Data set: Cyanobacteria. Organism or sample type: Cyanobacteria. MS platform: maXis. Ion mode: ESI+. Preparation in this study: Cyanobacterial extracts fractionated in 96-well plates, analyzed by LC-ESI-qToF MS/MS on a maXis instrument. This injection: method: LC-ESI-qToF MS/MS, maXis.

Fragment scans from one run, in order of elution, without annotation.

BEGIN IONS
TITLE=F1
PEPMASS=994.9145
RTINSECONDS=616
158.963 9
226.950 31
351.321 9
388.846 10
413.266 9
430.917 9
451.380 18
456.840 10
468.788 10
486.495 9
522.588 100
523.594 17
523.810 9
566.879 12
567.864 13
568.723 11
569.370 9
926.734 10
END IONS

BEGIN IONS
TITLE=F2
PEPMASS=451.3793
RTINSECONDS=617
189.016 5
190.977 6
218.195 6
258.273 6
259.022 6
325.147 5
381.295 13
406.244 5
412.251 7
413.269 18
434.217 5
449.014 5
449.289 7
451.376 100
END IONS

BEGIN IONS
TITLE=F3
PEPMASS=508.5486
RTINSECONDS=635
116.049 3
161.994 5
214.212 3
226.951 8
256.267 12
267.060 4
284.300 5
285.301 3
306.894 5
320.884 3
354.369 3
432.283 3
450.509 4
481.823 3
505.319 5
505.359 3
506.558 4
508.545 100
END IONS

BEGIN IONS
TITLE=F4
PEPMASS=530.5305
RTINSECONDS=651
158.963 11
226.952 36
227.954 10
228.958 6
286.807 5
362.928 5
363.934 4
396.035 5
398.361 9
423.038 4
425.190 5
468.995 5
472.008 5
490.402 4
515.263 5
528.550 5
528.649 5
530.526 100
END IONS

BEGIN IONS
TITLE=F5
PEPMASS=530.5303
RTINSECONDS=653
158.965 5
226.952 30
275.191 6
294.946 5
316.304 5
363.793 5
395.901 6
430.907 4
431.220 8
453.484 6
485.276 5
527.488 7
528.550 9
530.525 100
END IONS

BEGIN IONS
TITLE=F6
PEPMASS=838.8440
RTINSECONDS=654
158.964 14
200.951 7
209.096 7
226.951 100
227.005 7
294.942 7
346.211 6
362.931 20
430.026 6
430.910 21
498.905 10
566.891 19
569.868 6
634.868 8
702.813 7
702.865 22
703.869 10
770.853 11
END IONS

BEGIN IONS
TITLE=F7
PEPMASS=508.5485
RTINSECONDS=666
107.047 4
174.126 5
184.896 8
216.927 4
226.950 8
256.262 6
256.306 4
284.292 12
285.299 4
306.896 7
343.262 4
360.079 5
410.976 5
428.216 4
441.291 11
442.305 6
506.552 17
508.547 100
END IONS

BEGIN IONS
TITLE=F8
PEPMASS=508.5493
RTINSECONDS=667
145.101 6
154.157 6
226.947 11
238.903 8
256.264 13
268.301 7
270.316 7
284.289 7
284.328 8
316.786 7
356.887 6
371.160 8
443.218 7
505.332 6
505.545 10
506.528 10
506.571 17
508.548 100
END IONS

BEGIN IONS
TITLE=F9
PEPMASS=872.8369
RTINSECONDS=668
158.961 8
226.952 100
258.114 8
283.259 9
308.149 7
325.341 7
368.384 12
372.404 8
380.836 9
430.908 17
471.131 8
498.915 7
566.884 19
567.894 8
634.877 7
635.870 7
784.324 8
840.535 8
END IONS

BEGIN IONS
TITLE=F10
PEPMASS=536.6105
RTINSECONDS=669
157.107 7
162.947 7
187.149 6
199.003 9
226.961 7
251.086 9
281.289 7
284.296 14
284.331 11
436.900 9
444.385 8
451.109 7
487.831 9
493.531 7
534.368 7
534.510 7
534.555 8
536.610 100
END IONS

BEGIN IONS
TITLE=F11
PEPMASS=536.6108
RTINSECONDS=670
121.102 6
153.020 6
226.957 17
268.288 5
269.221 6
283.325 5
284.300 21
301.173 6
302.162 5
311.168 6
322.804 5
355.824 6
444.375 6
489.802 9
533.345 7
534.331 10
534.634 6
536.612 100
END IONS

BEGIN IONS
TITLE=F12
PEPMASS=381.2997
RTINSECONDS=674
106.911 7
107.980 7
163.013 7
184.880 7
189.073 8
224.246 8
231.114 9
245.134 8
259.151 10
261.720 8
273.166 10
301.909 8
315.209 7
342.220 100
343.222 29
379.176 9
379.335 9
381.299 30
END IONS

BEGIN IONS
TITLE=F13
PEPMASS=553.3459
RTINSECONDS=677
254.286 6
441.216 16
442.210 9
497.278 100
498.281 42
508.542 5
538.304 4
553.341 4
END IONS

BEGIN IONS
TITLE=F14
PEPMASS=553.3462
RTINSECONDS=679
158.965 4
226.950 4
230.920 5
256.259 4
294.937 4
297.290 4
341.362 5
385.166 5
441.217 11
441.297 4
497.280 100
497.480 4
498.281 36
498.350 4
499.279 7
501.198 4
508.546 5
551.629 10
END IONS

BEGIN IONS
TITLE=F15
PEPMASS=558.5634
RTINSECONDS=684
158.971 5
226.948 18
280.212 6
294.948 4
352.892 6
362.932 6
372.097 5
375.275 5
421.100 4
430.914 5
489.010 6
510.383 4
511.399 4
555.606 4
555.864 5
556.426 5
556.464 4
558.559 100
END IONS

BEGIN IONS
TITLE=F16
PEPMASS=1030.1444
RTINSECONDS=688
158.961 11
174.939 9
226.950 13
321.172 10
350.967 9
355.201 9
362.925 23
418.832 10
421.881 9
430.935 11
494.564 100
495.567 43
496.579 18
522.603 10
551.213 9
618.737 10
957.746 10
1008.831 9
END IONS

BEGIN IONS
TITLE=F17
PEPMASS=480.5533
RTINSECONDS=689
212.244 3
226.256 3
226.955 5
228.264 3
240.286 5
254.275 3
255.279 4
256.296 3
270.306 3
335.194 3
353.796 4
382.289 4
418.657 3
441.295 3
461.504 3
465.218 3
478.543 3
480.548 100
END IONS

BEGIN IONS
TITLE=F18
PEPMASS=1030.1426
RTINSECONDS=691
158.965 30
226.953 40
320.858 9
352.814 9
362.923 16
384.176 8
430.906 11
465.218 8
465.291 9
494.563 100
495.568 37
496.566 15
497.599 9
524.822 12
726.802 11
847.340 10
868.841 11
897.850 11
END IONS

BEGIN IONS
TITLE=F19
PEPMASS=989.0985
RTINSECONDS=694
226.950 36
320.864 7
362.922 8
363.926 8
402.335 7
430.913 10
452.517 18
465.210 7
480.326 7
494.495 9
494.562 100
495.568 26
498.932 7
770.849 7
903.226 7
907.352 9
923.847 9
985.618 8
END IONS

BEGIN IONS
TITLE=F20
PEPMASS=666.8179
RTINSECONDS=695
158.966 26
226.950 100
228.952 8
233.157 10
249.153 8
283.258 8
305.214 11
333.992 8
343.221 8
346.204 7
362.924 36
430.913 25
492.541 8
510.560 8
511.575 9
629.587 7
634.873 10
648.699 9
END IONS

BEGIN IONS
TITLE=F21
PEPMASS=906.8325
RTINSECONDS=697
158.963 11
159.001 10
226.953 100
294.934 10
307.220 8
331.295 8
362.926 28
363.928 9
430.913 21
494.567 11
498.908 12
634.874 30
643.891 8
702.871 25
703.859 10
770.843 23
838.850 12
840.859 9
END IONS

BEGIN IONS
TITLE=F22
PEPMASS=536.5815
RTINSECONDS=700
144.931 11
154.167 9
158.967 10
226.957 8
256.270 8
259.106 8
266.323 8
284.299 25
285.293 8
322.262 9
368.387 9
393.363 8
494.539 14
504.814 9
533.536 8
533.831 8
534.258 8
536.579 100
END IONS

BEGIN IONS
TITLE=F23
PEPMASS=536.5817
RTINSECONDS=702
116.107 6
119.083 6
155.070 8
197.132 7
254.202 8
256.266 8
258.274 8
284.291 14
284.326 9
285.297 7
307.817 8
351.068 7
368.382 7
460.303 9
470.330 7
494.515 16
533.834 17
536.576 100
END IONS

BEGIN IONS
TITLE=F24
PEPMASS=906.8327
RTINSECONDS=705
158.968 20
226.951 100
294.940 11
362.925 26
430.916 19
503.246 14
537.248 14
538.257 17
553.458 11
565.246 17
566.250 12
566.884 21
625.266 41
634.876 14
702.869 12
770.849 21
903.563 36
904.565 49
END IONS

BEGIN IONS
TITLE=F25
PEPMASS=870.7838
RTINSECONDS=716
158.966 16
226.952 100
279.197 10
296.947 11
362.927 30
385.207 9
392.842 14
430.911 46
486.197 9
498.904 18
530.849 9
566.885 14
666.818 11
702.859 10
757.824 9
866.623 9
867.570 13
868.567 12
END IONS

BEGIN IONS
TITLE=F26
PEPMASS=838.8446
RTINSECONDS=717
158.965 25
200.979 5
226.953 100
227.954 5
294.936 7
362.926 13
363.935 7
430.914 33
498.903 8
566.889 32
567.026 6
634.870 20
635.890 6
702.867 29
703.872 9
704.849 9
770.845 17
838.855 14
END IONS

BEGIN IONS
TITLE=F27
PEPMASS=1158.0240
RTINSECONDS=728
226.952 5
494.567 100
495.569 46
496.569 5
1158.019 10
END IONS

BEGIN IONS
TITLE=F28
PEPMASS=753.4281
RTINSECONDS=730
94.071 9
193.104 9
216.112 6
226.951 12
238.021 6
537.579 5
552.957 5
685.435 100
685.630 5
686.438 48
686.663 5
687.033 8
687.440 21
709.283 5
709.377 7
726.488 6
750.597 5
753.420 17
END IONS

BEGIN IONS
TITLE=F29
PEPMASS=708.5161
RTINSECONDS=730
226.953 16
228.953 11
327.088 9
362.921 10
439.202 27
440.210 25
495.263 100
496.268 32
551.326 42
552.325 32
554.338 10
607.388 15
608.391 11
663.453 50
664.455 26
665.465 10
706.633 11
708.511 72
END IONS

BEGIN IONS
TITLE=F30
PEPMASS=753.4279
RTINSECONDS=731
94.063 4
226.949 12
294.949 4
362.930 9
566.880 7
685.435 100
686.436 47
687.442 24
709.375 4
710.379 4
712.386 5
751.499 5
END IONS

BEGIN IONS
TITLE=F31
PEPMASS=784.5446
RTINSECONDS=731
118.086 11
118.123 25
119.124 9
121.087 9
122.097 90
123.092 36
124.089 21
158.963 15
226.950 18
320.880 9
430.907 10
582.970 9
583.871 18
663.441 16
685.432 100
686.434 34
687.429 18
781.527 10
END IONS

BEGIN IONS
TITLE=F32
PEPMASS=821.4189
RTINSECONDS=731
135.093 10
156.143 8
158.113 8
161.106 8
164.150 8
218.133 10
226.951 30
352.800 7
362.930 12
430.921 24
468.887 7
488.675 9
488.829 8
666.442 8
673.443 8
685.435 100
686.437 57
687.437 30
END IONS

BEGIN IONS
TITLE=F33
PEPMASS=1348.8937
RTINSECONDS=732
685.433 100
686.438 46
687.435 11
1348.875 19
END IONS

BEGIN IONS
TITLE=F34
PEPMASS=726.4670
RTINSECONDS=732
685.435 100
686.437 43
687.439 11
END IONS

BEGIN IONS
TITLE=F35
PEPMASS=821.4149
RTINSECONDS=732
59.905 7
146.084 6
158.156 6
158.965 6
161.104 12
226.949 16
242.927 7
310.925 6
424.274 6
430.914 9
683.775 7
685.274 6
685.433 100
686.430 18
689.995 6
753.412 8
774.852 6
818.644 6
END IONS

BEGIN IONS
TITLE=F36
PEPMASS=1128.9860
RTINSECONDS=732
158.963 7
226.954 11
362.923 5
466.533 100
467.108 4
467.538 34
468.539 5
701.410 6
1128.969 10
END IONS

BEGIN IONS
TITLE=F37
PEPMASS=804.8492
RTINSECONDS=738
114.975 4
125.889 4
146.117 100
147.118 10
226.950 38
227.947 7
294.938 5
362.926 11
430.915 11
474.784 4
498.899 10
566.879 5
634.876 8
635.886 5
801.629 5
END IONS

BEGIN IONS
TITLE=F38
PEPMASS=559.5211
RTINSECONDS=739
140.966 11
202.092 9
226.947 10
247.225 9
284.909 8
298.908 8
299.128 9
354.898 8
417.969 8
427.134 8
521.012 8
544.560 9
556.849 9
557.100 6
557.210 10
557.377 8
557.468 9
559.516 100
END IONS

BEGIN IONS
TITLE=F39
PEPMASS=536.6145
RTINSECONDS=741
146.153 10
157.111 11
239.093 7
268.297 7
281.296 16
282.272 7
283.292 8
284.288 13
327.239 14
363.934 7
434.890 8
492.544 11
519.119 8
520.585 9
533.330 9
533.491 8
533.847 10
536.608 100
END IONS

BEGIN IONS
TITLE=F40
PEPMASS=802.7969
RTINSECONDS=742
136.111 20
146.119 21
158.963 25
200.971 11
226.951 100
256.996 8
267.197 12
294.932 10
362.928 11
430.911 35
498.898 22
540.744 11
547.383 9
566.889 18
601.184 9
607.344 11
634.876 11
770.838 9
END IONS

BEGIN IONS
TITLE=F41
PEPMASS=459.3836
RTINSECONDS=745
158.963 10
172.949 4
184.893 5
216.921 4
226.953 11
245.208 4
279.192 32
281.198 4
320.853 4
346.793 4
368.887 4
377.852 4
418.218 5
418.988 4
447.908 4
457.317 6
457.354 5
459.380 100
END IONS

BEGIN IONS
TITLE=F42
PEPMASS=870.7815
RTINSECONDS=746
158.962 21
207.113 13
226.953 100
294.941 13
312.905 10
362.925 24
420.504 10
420.822 10
430.913 24
431.919 10
432.933 12
447.915 10
498.900 31
566.888 18
634.876 13
702.868 23
765.845 10
867.553 10
END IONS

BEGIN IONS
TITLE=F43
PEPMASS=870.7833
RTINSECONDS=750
158.965 12
226.952 100
227.955 8
228.969 9
294.937 14
362.927 20
430.915 31
452.510 10
490.879 9
515.893 9
566.887 17
613.078 8
634.869 10
634.923 16
702.854 11
703.859 8
716.906 8
867.580 13
END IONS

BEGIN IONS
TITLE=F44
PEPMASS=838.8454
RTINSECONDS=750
158.964 8
226.951 100
227.953 7
362.925 21
430.913 29
431.912 5
498.901 30
566.888 44
567.891 7
569.897 5
634.880 28
635.868 5
702.863 38
703.855 7
706.638 6
727.318 5
770.855 13
772.867 6
END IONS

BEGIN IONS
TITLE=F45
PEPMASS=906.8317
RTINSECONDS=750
158.964 20
226.951 100
294.940 14
362.926 29
430.912 41
498.903 15
521.248 23
538.250 21
539.257 17
565.243 26
566.888 20
625.266 19
626.269 14
634.877 22
702.867 34
770.849 23
903.561 31
904.564 20
END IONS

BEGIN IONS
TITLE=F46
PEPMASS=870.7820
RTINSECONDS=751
132.973 10
146.963 10
158.967 10
226.952 100
227.963 9
354.890 9
362.921 38
430.917 29
498.901 17
566.892 21
597.496 9
634.869 11
701.555 9
702.856 14
703.866 10
732.496 10
771.855 9
867.552 12
END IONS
